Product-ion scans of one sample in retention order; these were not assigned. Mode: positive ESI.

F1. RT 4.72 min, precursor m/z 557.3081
strong (>30%): 557.3068
medium (5-30%): 226.1525 235.1266 240.1639 255.1348 331.1927 337.1872 429.3060 495.3049 539.3025

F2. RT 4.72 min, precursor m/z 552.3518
strong (>30%): 184.0735 187.1471 453.3101
medium (5-30%): 225.1690 265.1965 389.2507 405.2686 435.3012 469.2960 500.3007

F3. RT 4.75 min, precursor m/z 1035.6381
strong (>30%): 435.2871 437.3058 453.2966 454.2981 455.3145 473.3291 481.2887 499.3064
medium (5-30%): 219.1437 533.3069

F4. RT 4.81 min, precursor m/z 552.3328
strong (>30%): 184.0738 277.1824
medium (5-30%): 231.1788 249.1544 278.1808 319.1975 325.1368 330.0294 392.1932 420.2202

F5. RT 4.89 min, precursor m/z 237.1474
strong (>30%): 178.1235
medium (5-30%): 172.0807 179.1469 191.1767 198.1026 221.1279 224.1190

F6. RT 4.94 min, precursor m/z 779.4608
strong (>30%): 435.3304 436.3264 451.3249 453.3421 469.3331 470.3349 471.3475 472.3627
medium (5-30%): 439.2338 454.3204

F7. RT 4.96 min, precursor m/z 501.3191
strong (>30%): 199.1492 201.1628 213.1647 225.0977 239.1811 249.1471 311.2055 421.3030 449.2757 499.3128

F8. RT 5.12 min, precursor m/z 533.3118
strong (>30%): 184.0723 217.1217 405.2752 433.2694 451.2815 469.2942
medium (5-30%): 201.1266 205.1565 237.1484 513.2869

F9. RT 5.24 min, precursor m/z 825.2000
strong (>30%): 209.0817 226.0869 255.0688 272.0041 361.1096 378.2184 487.1313 489.1751 501.7077 541.6094

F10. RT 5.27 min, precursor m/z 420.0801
strong (>30%): 324.9996 343.0141 361.0230 379.0320
medium (5-30%): 187.1517 229.1469 239.0255 363.2282 380.0338 380.1942

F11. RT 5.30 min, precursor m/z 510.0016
strong (>30%): 508.3371
medium (5-30%): 191.9985 391.2257 403.1845 414.4734 424.4724 428.2814 433.4717 507.2641 507.2946

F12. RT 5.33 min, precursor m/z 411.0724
strong (>30%): 409.1623
medium (5-30%): 184.0834 200.1222 201.0698 256.0128 284.1155 291.1339 317.2147 360.9995 379.0401

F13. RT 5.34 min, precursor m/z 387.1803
strong (>30%): 202.1095 226.1074 226.1384 259.1383 259.1717 261.1035 308.2293 325.1301 339.1587 371.2057

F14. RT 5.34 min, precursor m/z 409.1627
strong (>30%): 409.1608
medium (5-30%): 194.0833 233.1589 292.0909 328.0046 343.0048 345.0682 363.0620 371.2047 407.2779

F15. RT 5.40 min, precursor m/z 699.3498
strong (>30%): 618.3203 618.8240 619.3290
medium (5-30%): 229.1198 274.1708 383.1769 492.2315 496.2823 561.4966 597.3713

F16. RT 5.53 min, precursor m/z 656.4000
strong (>30%): 339.1939 357.2045
medium (5-30%): 340.2013 358.2065
weak (<5%): 337.2416 341.1953 355.1910 359.2018 571.2538 653.3560

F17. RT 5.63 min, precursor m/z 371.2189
strong (>30%): 371.2222
medium (5-30%): 185.1252 209.1353 244.0877 248.1936 249.1504 304.2054 331.0410 344.2596 369.2245

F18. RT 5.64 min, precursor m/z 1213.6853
strong (>30%): 456.3144 481.2969 499.3038 517.3181
medium (5-30%): 247.1706 289.1960 451.2904 500.3212 735.6671 775.2932

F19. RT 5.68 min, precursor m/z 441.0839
strong (>30%): 361.0275 379.0366
medium (5-30%): 201.1680 215.1789 344.0136 363.0178 381.2163 421.3451 439.2642 439.3279

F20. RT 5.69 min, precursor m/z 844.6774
strong (>30%): 561.1372
medium (5-30%): 355.0781 501.1150 539.1522 562.1471 563.1659 803.1210 804.1331
weak (<5%): 356.0891 808.0104

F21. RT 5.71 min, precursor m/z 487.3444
strong (>30%): 451.3204 485.2770
medium (5-30%): 192.0798 215.1387 229.1671 231.1741 267.2177 311.2327 424.0841 452.3210

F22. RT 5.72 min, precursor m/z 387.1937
strong (>30%): 175.0161 275.0697 331.1302
medium (5-30%): 227.0495 231.0792 332.1348
weak (<5%): 176.0206 228.0495 232.0790 249.0887

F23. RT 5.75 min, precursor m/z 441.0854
strong (>30%): 343.0135 361.0250 379.0330
medium (5-30%): 203.1806 216.0913 243.1453 325.0040 349.0269 362.0292 379.0615

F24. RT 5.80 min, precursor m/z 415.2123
strong (>30%): 184.0728 359.1875 369.2385 377.2037 395.2103 413.2198
medium (5-30%): 194.0932 235.1465 343.1379 395.1712

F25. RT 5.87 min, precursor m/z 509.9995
strong (>30%): 213.1658 225.0770 261.1790 356.1613 368.9833 386.4735 439.3388 454.3412 507.3147 508.3033

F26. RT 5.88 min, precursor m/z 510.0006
strong (>30%): 251.1410 386.4753 411.2495 442.4772 507.3068 508.3223
medium (5-30%): 173.0268 202.1699 395.4851 480.9834

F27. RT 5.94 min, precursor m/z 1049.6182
strong (>30%): 515.3021 533.3140 534.3148
medium (5-30%): 203.1067 469.2909 487.3002 488.3109 499.3057 516.3064 535.3217

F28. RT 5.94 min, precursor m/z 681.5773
strong (>30%): 237.2238 351.3010 352.2864 353.2849 369.3068 370.3192 679.4671 681.5728
medium (5-30%): 245.1322 313.1838

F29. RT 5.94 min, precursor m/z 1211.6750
strong (>30%): 515.2997 533.3138 534.3136
medium (5-30%): 456.3158 469.2924 471.3112 516.3011 517.3126 535.3086 1050.6083

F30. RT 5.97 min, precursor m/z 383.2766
strong (>30%): 383.2797
medium (5-30%): 203.1410 212.0838 229.1539 249.0619 315.1613 359.2460 365.2105 368.2271 381.2609

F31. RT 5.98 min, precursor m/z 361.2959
strong (>30%): 359.2156
medium (5-30%): 201.1314 212.1382 251.2331 253.1984 257.1564 259.0884 261.2648 279.2312 343.2860

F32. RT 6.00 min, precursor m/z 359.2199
strong (>30%): 359.2229
medium (5-30%): 191.1373 217.1197 229.9757 232.0419 250.1543 283.0547 330.0638 333.1329 353.2025

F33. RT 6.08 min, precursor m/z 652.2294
strong (>30%): 237.2269 351.2994 352.2935 369.3138
medium (5-30%): 331.1795 370.3131 381.2726 383.2120 389.0226 423.7350

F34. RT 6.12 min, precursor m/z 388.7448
strong (>30%): 184.0747
medium (5-30%): 182.1224 220.9602 253.0060 281.1517 299.1639 321.2135 331.1910 386.3617 387.2305

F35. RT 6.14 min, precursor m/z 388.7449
strong (>30%): 184.0751
medium (5-30%): 175.1160 180.1109 201.1676 209.0761 212.1432 241.1599 299.1618 318.2489 331.1846

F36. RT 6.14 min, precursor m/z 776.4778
strong (>30%): 184.0744
medium (5-30%): 209.1231 253.1663 315.1618 394.1644 511.7530 585.2421 651.2455 660.4296 726.4414

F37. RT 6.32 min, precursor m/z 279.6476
strong (>30%): 192.9592 216.1094 223.0644 224.0353 245.1168 270.7597 276.2663
medium (5-30%): 240.0915 244.0247 263.1379

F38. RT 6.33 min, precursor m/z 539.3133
strong (>30%): 483.2480 537.3389
medium (5-30%): 184.0724 337.2677 387.0009 484.2481 502.3267 509.3150 509.7807 539.3071

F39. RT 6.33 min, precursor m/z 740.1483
strong (>30%): 184.0764 240.1019 280.1538 391.1585 551.5019 595.5190 597.4861 683.3573 696.4672 738.5013

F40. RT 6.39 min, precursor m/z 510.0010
strong (>30%): 184.0727 227.1408 289.2589 291.1691 376.2100 435.2771 457.3224 507.3111 508.3121 508.3454

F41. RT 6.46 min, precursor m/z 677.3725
strong (>30%): 677.3708
medium (5-30%): 352.2851 369.3093 515.3207
weak (<5%): 351.2976 353.2786 396.3374 575.3167 648.3318 675.4128

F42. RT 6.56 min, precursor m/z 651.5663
strong (>30%): 351.3025 352.2865 369.3130
medium (5-30%): 333.2849 347.2607 370.3105 387.3465 397.3376 398.3419 651.5704

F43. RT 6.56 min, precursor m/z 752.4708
strong (>30%): 184.0755
medium (5-30%): 185.0898 275.1121 481.2474 527.7488 571.2301 592.3291 593.5096 686.4489 711.9436

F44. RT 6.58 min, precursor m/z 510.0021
strong (>30%): 191.1840 204.1365 206.0721 277.1763 393.3562 415.1297 415.2302 493.3298 507.2949 507.3283

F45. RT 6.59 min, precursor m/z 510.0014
strong (>30%): 219.1478 225.9287 293.2088 299.1606 324.8247 329.1675 387.2577 396.0051 491.0121 493.3263

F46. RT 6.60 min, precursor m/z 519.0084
strong (>30%): 184.0741
medium (5-30%): 233.1846 312.9626 321.2740 397.2783 451.4893 483.2752 504.3408 517.3186 517.3555

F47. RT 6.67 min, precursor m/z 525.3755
strong (>30%): 525.3741
medium (5-30%): 184.0730 185.0815 191.1484 249.1439 253.1643 523.3327
weak (<5%): 257.1118 339.2882 495.3456

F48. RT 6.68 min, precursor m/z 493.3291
strong (>30%): 493.3322
weak (<5%): 197.1331 245.1578 277.2183 347.2618 355.2510 371.2913 427.2931 453.3363 475.2198

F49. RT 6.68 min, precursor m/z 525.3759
strong (>30%): 184.0740 525.3753
medium (5-30%): 199.1590 294.0628 505.3643 523.3279 523.3569
weak (<5%): 185.0762 258.1172 474.3783

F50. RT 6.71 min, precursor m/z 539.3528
strong (>30%): 539.3533
medium (5-30%): 384.2132
weak (<5%): 186.1407 217.1669 283.2782 312.9630 395.1281 445.1787 505.3100 537.3412

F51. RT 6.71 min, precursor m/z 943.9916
strong (>30%): 471.3441 943.9850
medium (5-30%): 331.1790 339.2893 359.2191 409.3446 425.3482 455.3538 467.7066 472.3582

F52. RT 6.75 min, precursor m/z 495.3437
strong (>30%): 495.3432
medium (5-30%): 189.0934 215.1502 251.0538 262.2216 323.1673 398.3219 409.3518 439.2045 466.3234

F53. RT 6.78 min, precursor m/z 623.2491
strong (>30%): 623.2491
medium (5-30%): 184.0715 244.0990 369.3081 475.2109 519.2355 540.0046 563.2430 564.2350 620.3146

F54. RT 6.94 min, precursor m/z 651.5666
strong (>30%): 333.2894 351.3005 352.2917 369.3119
medium (5-30%): 237.2239 265.2495 370.3145 387.3164 397.3441 651.5693

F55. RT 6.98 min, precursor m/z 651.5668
strong (>30%): 184.0744 333.2897 351.3010 352.2917 369.3141 370.3117 397.3406 651.5633
medium (5-30%): 237.2218 387.3285

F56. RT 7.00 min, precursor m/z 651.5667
strong (>30%): 184.0743 333.2894 351.2997 352.2932 369.3107 370.3073 397.3416
medium (5-30%): 237.2236 387.3229 651.5660

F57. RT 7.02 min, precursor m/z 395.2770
strong (>30%): 395.2742
medium (5-30%): 200.1265 228.1044 228.9781 268.1538 277.0996 302.1739 305.1197 330.2136 354.2285

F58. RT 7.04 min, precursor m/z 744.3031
strong (>30%): 492.2527 520.2478 521.2509 559.2346 591.2598 605.5157
medium (5-30%): 184.0713 460.2253 519.2377 592.2645

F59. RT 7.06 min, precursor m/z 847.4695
strong (>30%): 808.0007 845.5040 847.4625
medium (5-30%): 184.0767 475.2198 551.2908 809.0020
weak (<5%): 193.1667 279.2338 363.2177

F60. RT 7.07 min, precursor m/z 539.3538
strong (>30%): 539.3553
medium (5-30%): 184.0712 537.3329 537.3762
weak (<5%): 220.0668 232.1115 279.2340 309.2641 509.3466 522.4584

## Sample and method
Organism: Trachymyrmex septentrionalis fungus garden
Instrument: maXis
Study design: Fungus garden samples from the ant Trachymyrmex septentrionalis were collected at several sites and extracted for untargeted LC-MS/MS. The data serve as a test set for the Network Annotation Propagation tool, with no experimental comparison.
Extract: dichloromethane/methanol
Material: fungus garden
Method: C18 reversed phase, ESI, maXis Q-TOF
Data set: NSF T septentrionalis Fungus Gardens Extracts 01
